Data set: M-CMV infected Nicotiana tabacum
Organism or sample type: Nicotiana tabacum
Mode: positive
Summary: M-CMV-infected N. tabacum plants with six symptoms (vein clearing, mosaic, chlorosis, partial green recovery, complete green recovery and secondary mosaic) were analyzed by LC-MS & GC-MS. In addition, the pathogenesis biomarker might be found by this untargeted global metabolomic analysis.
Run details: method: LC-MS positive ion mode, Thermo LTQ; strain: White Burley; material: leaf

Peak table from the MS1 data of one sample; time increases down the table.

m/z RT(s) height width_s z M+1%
508.6 167 1.9e4 6 - -
561.4 167 1.6e4 4 - -
618.3 167 1.5e4 2 - -
480.1 167 6.2e4 2 - -
479.0 167 5.5e4 2 - -
419.3 167 3.4e4 2 - -
234.1 167 3.3e4 10 - -
463.8 167 2.9e4 3 - -
423.2 167 2.9e4 2 - -
274.9 167 2.8e4 2 - -
230.3 167 2.7e4 3 - -
653.3 167 2.4e4 3 - -
342.4 167 2.3e4 2 - -
651.2 167 2.3e4 3 1 39
420.6 167 2.3e4 4 - -
283.1 167 2.3e4 3 - -
396.3 167 2.1e4 2 - -
154.2 167 2.0e4 2 - -
655.9 167 1.8e4 2 - -
599.8 167 1.8e4 3 - -
642.2 167 1.7e4 2 - -
827.7 167 1.7e4 6 - -
284.9 167 1.6e4 3 - -
655.1 167 1.6e4 3 - -
368.9 167 1.5e4 2 - -
477.2 168 4.0e4 6 - -
350.9 168 3.6e4 2 - -
484.0 168 3.5e4 7 - -
589.6 168 3.2e4 3 - -
233.2 168 3.2e4 3 - -
482.5 168 3.1e4 3 - -
590.4 168 2.7e4 2 - -
498.5 168 2.2e4 7 - -
481.9 168 2.1e4 7 - -
82.2 168 1.9e4 3 - -
608.5 168 1.6e4 2 - -
576.3 168 1.5e4 2 - -
296.0 168 4.5e4 11 - -
339.4 168 3.8e4 2 - -
282.2 168 3.5e4 2 - -
352.3 168 3.3e4 2 - -
321.0 168 3.3e4 5 - -
340.2 168 2.8e4 3 - -
287.1 168 2.6e4 4 - -
440.3 168 2.5e4 5 - -
490.3 168 2.2e4 2 - -
469.6 168 2.2e4 2 - -
333.1 168 1.9e4 3 - -
575.3 168 1.6e4 3 - -
571.3 168 1.5e4 5 - -
374.2 168 3.3e4 3 - -
434.2 168 3.1e4 8 - -
427.6 168 3.1e4 3 - -
640.7 168 2.5e4 2 - -
578.4 168 2.4e4 12 1 44
379.4 168 2.1e4 6 - -
445.6 168 1.8e4 4 - -
144.1 168 1.8e4 10 - -
725.7 168 1.7e4 4 - -
358.3 169 4.9e4 2 1 37
353.2 169 3.7e4 2 - -
424.0 169 3.6e4 2 - -
487.1 169 3.1e4 9 - -
176.1 169 2.3e4 10 - -
470.8 169 2.2e4 6 - -
615.1 169 2.1e4 3 - -
489.2 169 2.1e4 10 - -
569.6 169 1.8e4 1 - -
303.5 169 1.8e4 11 - -
438.4 169 1.8e4 2 - -
329.4 169 1.5e4 2 - -
424.2 169 4.0e4 2 - -
492.3 169 3.5e4 8 - -
566.4 169 3.3e4 3 - -
516.5 169 2.2e4 3 - -
429.4 169 2.1e4 2 - -
214.2 169 1.7e4 8 - -
191.1 169 1.5e4 6 - -
289.3 169 1.4e4 2 - -
411.4 170 7.5e4 2 1 27
375.3 170 4.5e4 3 1 23
401.2 170 4.2e4 3 - -
184.1 170 3.7e4 5 - -
405.4 170 2.5e4 4 - -
175.1 170 2.3e4 3 - -
309.2 170 1.9e4 3 - -
502.3 170 1.6e4 6 - -
192.1 170 1.4e4 8 - -
168.1 170 7.0e4 8 - -
266.1 170 5.2e4 2 - -
240.1 170 4.5e4 2 - -
258.3 170 3.3e4 3 1 24
271.2 170 2.6e4 3 - -
152.1 170 2.6e4 12 - -
502.8 170 2.2e4 4 - -
582.5 170 2.0e4 7 - -
311.4 170 1.8e4 3 - -
983.8 170 1.5e4 2 1 69
292.2 170 1.5e4 6 - -
195.1 170 5.6e4 5 - -
301.3 170 3.8e4 5 - -
174.1 170 3.8e4 4 - -
317.2 170 3.6e4 2 - -
318.2 170 2.8e4 2 - -
302.2 170 2.6e4 4 - -
493.1 170 2.6e4 9 - -
501.6 170 2.4e4 12 - -
496.3 170 2.3e4 4 - -
497.3 170 1.9e4 3 - -
494.2 170 1.7e4 3 - -
235.0 170 1.6e4 8 - -
323.3 170 1.4e4 7 - -
245.2 171 3.5e4 3 - -
472.8 171 2.5e4 5 - -
473.7 171 2.1e4 5 - -
256.3 171 2.1e4 8 - -
589.2 171 1.6e4 4 - -
473.2 171 4.7e4 5 - -
328.3 171 4.2e4 2 - -
173.1 171 2.8e4 4 - -
575.8 171 2.7e4 5 - -
236.1 171 2.3e4 6 - -
360.2 171 2.3e4 2 - -
329.1 171 1.8e4 3 - -
469.2 171 1.8e4 4 - -
334.2 171 1.7e4 3 - -
478.6 171 1.4e4 7 - -
340.4 172 6.9e4 2 - -
339.4 172 5.3e4 2 - -
425.4 172 4.4e4 2 1 38
187.1 172 3.6e4 6 - -
218.1 172 3.4e4 6 - -
341.4 172 2.7e4 2 - -
194.1 172 2.4e4 10 - -
294.7 172 2.1e4 2 - -
742.6 172 1.8e4 5 - -
365.3 172 1.4e4 4 - -
125.0 172 1.4e4 8 - -
503.2 172 2.6e4 7 1 49
380.0 172 2.3e4 3 - -
148.0 172 2.2e4 13 - -
295.6 173 4.4e4 2 - -
563.0 173 2.6e4 3 - -
356.1 173 2.3e4 2 - -
361.3 173 1.7e4 2 - -
260.2 173 1.6e4 4 - -
355.4 173 1.5e4 2 - -
564.4 173 1.8e4 8 - -
471.7 173 1.8e4 2 - -
291.0 173 1.6e4 2 - -
480.7 173 1.4e4 6 - -
440.3 173 3.2e4 4 - -
392.1 173 3.2e4 3 1 33
286.2 173 2.5e4 3 - -
600.5 173 2.1e4 3 1 46
373.3 173 2.0e4 3 - -
592.4 173 1.7e4 4 - -
532.8 173 1.4e4 2 - -
391.3 174 4.7e4 8 - -
222.1 174 4.7e4 2 - -
368.0 174 4.3e4 3 - -
178.1 174 3.6e4 2 - -
576.2 174 3.2e4 5 1 31
209.2 174 2.8e4 8 - -
244.1 174 2.2e4 3 - -
523.3 174 2.0e4 2 - -
505.2 174 1.8e4 8 - -
395.3 174 1.7e4 4 - -
705.4 174 6.0e4 2 1 25
317.2 174 5.9e4 2 - -
416.3 174 5.8e4 2 1 33
219.2 174 5.6e4 2 - -
367.4 174 2.5e4 2 - -
326.2 174 2.4e4 3 - -
315.4 174 1.9e4 5 - -
402.2 174 1.8e4 1 - -
130.1 174 1.7e4 12 - -
331.3 174 1.5e4 4 - -
506.2 175 4.0e4 4 - -
311.5 175 3.2e4 3 - -
318.2 175 2.7e4 2 1 30
497.5 175 1.5e4 2 - -
243.2 175 1.5e4 8 - -
405.6 175 1.5e4 3 - -
528.4 175 1.4e4 6 - -
440.1 176 2.3e4 4 - -
239.1 176 1.9e4 5 - -
809.6 176 1.9e4 2 - -
574.1 176 1.4e4 3 - -
445.3 176 5.2e4 3 1 39
423.3 176 4.2e4 2 1 31
691.0 176 1.4e4 2 1 23
365.3 177 6.4e4 2 1 26
360.2 177 5.6e4 2 - -
295.9 177 4.2e4 6 - -
485.5 177 3.4e4 3 - -
409.3 177 2.7e4 2 - -
354.1 177 1.5e4 4 - -
162.1 177 1.5e4 3 - -
413.4 177 1.4e4 4 - -
